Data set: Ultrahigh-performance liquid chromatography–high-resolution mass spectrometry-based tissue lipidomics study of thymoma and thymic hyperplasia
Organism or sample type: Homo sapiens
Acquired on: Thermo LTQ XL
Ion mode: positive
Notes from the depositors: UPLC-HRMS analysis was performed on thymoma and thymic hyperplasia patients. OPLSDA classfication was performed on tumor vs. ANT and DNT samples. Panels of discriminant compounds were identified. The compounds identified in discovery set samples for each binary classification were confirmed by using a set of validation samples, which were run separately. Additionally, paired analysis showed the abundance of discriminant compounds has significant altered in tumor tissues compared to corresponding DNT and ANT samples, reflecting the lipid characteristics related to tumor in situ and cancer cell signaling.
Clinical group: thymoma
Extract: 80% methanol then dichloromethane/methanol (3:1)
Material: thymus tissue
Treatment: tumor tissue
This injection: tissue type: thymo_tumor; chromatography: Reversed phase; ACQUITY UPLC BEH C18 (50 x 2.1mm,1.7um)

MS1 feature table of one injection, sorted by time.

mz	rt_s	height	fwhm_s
284.331	52	3.7e4	5
458.345	52	2.5e4	4
572.254	52	2.2e4	5
444.403	52	2.0e4	5
1001.556	52	1.9e4	6
801.572	52	1.8e4	4
566.262	52	1.3e4	6
114.401	52	1.1e4	4
482.323	53	6.6e4	4
502.248	53	5.1e4	9
550.444	53	4.5e4	5
502.330	53	4.1e4	6
520.355	53	3.7e4	6
502.341	53	3.5e4	6
520.361	53	2.3e4	4
574.310	53	2.0e4	6
384.394	53	1.6e4	7
508.337	53	1.6e4	5
965.690	53	1.5e4	12
732.541	53	1.1e4	4
648.394	53	1.1e4	7
644.491	54	2.2e4	4
688.517	54	1.9e4	5
650.399	54	1.8e4	9
414.320	54	1.6e4	4
538.348	54	1.2e4	4
315.330	54	1.0e4	12
997.622	55	9.9e4	4
480.156	55	7.9e4	4
556.439	55	5.2e4	6
1073.650	55	4.4e4	5
286.310	55	4.4e4	6
600.465	55	3.6e4	4
594.349	55	3.3e4	4
548.298	55	3.0e4	5
463.128	55	2.6e4	4
973.624	55	1.6e4	4
429.340	55	1.1e4	9
577.368	55	1.0e4	4
955.575	55	9.8e3	9
1057.620	56	8.6e4	4
512.414	56	6.1e4	4
1023.637	56	4.6e4	5
1007.609	56	3.7e4	4
196.867	56	3.6e4	14
242.284	56	2.6e4	5
1049.654	56	1.8e4	7
610.368	56	1.7e4	4
517.370	56	1.3e4	4
662.399	56	1.2e4	6
702.535	56	1.1e4	6
648.384	56	1.1e4	6
1067.703	56	1.0e4	4
278.247	57	6.8e4	9
352.320	57	6.2e4	6
991.668	57	5.3e4	5
468.388	57	4.5e4	6
534.292	57	4.3e4	6
522.372	57	4.0e4	6
531.343	57	3.6e4	5
568.278	57	3.4e4	5
1101.683	57	3.0e4	4
497.322	57	2.3e4	5
658.506	57	2.2e4	6
336.325	57	2.0e4	6
560.309	57	1.8e4	6
473.343	57	1.7e4	4
621.393	57	1.4e4	9
580.357	57	1.3e4	9
690.431	57	1.3e4	7
1075.673	57	1.1e4	5
676.416	57	1.0e4	6
594.374	58	7.2e4	7
355.331	58	6.0e4	6
478.323	58	4.2e4	4
132.582	58	2.4e4	6
124.086	58	2.3e4	7
636.384	58	2.2e4	6
504.339	58	2.2e4	5
1081.617	58	1.9e4	5
600.285	58	1.8e4	6
295.274	58	1.8e4	7
311.305	58	1.3e4	5
452.372	58	1.3e4	4
389.279	58	1.2e4	6
489.317	58	1.1e4	6
130.590	58	1.0e4	5
1051.668	58	1.1e5	5
983.607	58	6.3e4	5
1017.684	58	4.9e4	6
424.362	58	4.0e4	5
531.306	58	2.8e4	6
614.480	58	2.4e4	7
480.360	58	1.3e4	6
598.384	58	1.2e4	4
121.122	59	9.9e4	57
1001.652	59	7.8e4	4
326.305	59	4.9e4	7
530.292	59	4.9e4	6
496.310	59	4.7e4	7
526.429	59	4.7e4	5
570.454	59	3.5e4	6
112.182	59	3.4e4	4
622.405	59	3.2e4	5
646.405	59	2.7e4	4
530.274	59	2.0e4	3
429.317	59	2.0e4	6
512.307	59	1.7e4	6
794.947	59	1.7e4	22
949.621	59	1.5e4	5
497.363	59	1.3e4	4
241.425	59	1.0e4	12
534.449	60	9.8e4	5
981.589	60	5.3e4	7
933.590	60	4.9e4	4
620.389	60	4.4e4	6
380.336	60	3.9e4	5
636.419	60	2.3e4	8
463.376	60	2.2e4	3
518.262	60	2.2e4	5
660.420	60	2.0e4	4
339.288	60	2.0e4	5
374.276	60	1.8e4	4
1035.636	60	1.8e4	8
120.078	60	1.8e4	6
446.419	60	1.5e4	4
550.269	60	1.5e4	4
312.325	60	1.4e4	13
531.381	60	1.2e4	6
254.248	61	7.2e4	5
482.402	61	6.3e4	5
336.310	61	5.9e4	5
352.295	61	5.3e4	6
487.358	61	1.7e4	6
128.070	61	1.3e4	5
385.291	61	1.1e4	4
133.096	61	9.8e3	25
438.377	62	6.1e4	5
409.341	62	3.9e4	6
480.338	62	3.4e4	10
533.501	62	3.0e4	5
369.310	62	2.7e4	5
312.362	62	2.4e4	5
328.320	62	1.5e4	6
280.254	62	1.3e4	6
502.308	62	1.3e4	14
468.306	62	1.2e4	9
292.284	62	1.1e4	5
383.325	62	1.0e4	8
443.333	63	4.6e4	5
424.374	63	1.1e4	4
394.351	64	4.8e4	6
263.237	64	3.5e4	6
318.219	64	2.3e4	6
399.306	64	1.9e4	6
380.348	64	1.6e4	4
259.249	64	1.5e4	21
662.436	64	1.5e4	7
1011.639	64	1.3e4	3
510.353	65	7.2e4	7
581.499	65	5.8e4	5
650.436	65	3.9e4	7
105.042	65	3.9e4	6
554.173	65	2.9e4	5
601.331	65	2.7e4	6
574.384	65	2.2e4	7
676.451	65	1.3e4	7
409.160	65	1.3e4	7
456.288	65	1.1e4	7
330.299	65	1.0e4	6
314.341	66	8.5e4	5
350.326	66	5.1e4	6
408.291	66	3.6e4	5
618.358	66	2.4e4	6
600.399	66	2.4e4	7
518.366	66	2.1e4	5
411.356	66	1.6e4	6
583.322	66	1.4e4	7
376.317	66	1.3e4	7
428.372	67	1.1e5	5
438.296	67	8.9e4	6
232.173	67	6.9e4	5
808.566	67	4.2e4	6
325.321	67	3.0e4	8
464.312	67	2.3e4	7
672.522	67	1.9e4	7
628.496	67	1.9e4	7
294.278	67	1.3e4	8
234.221	67	1.2e4	5
686.436	67	1.2e4	8
372.382	67	1.1e4	12
846.545	67	1.0e4	24
413.264	67	1.0e4	11
328.295	68	5.7e4	5
354.335	68	5.1e4	8
584.470	68	2.5e4	7
284.330	68	1.7e4	7
678.431	68	1.6e4	9
496.418	69	3.6e4	8
504.298	69	2.1e4	7
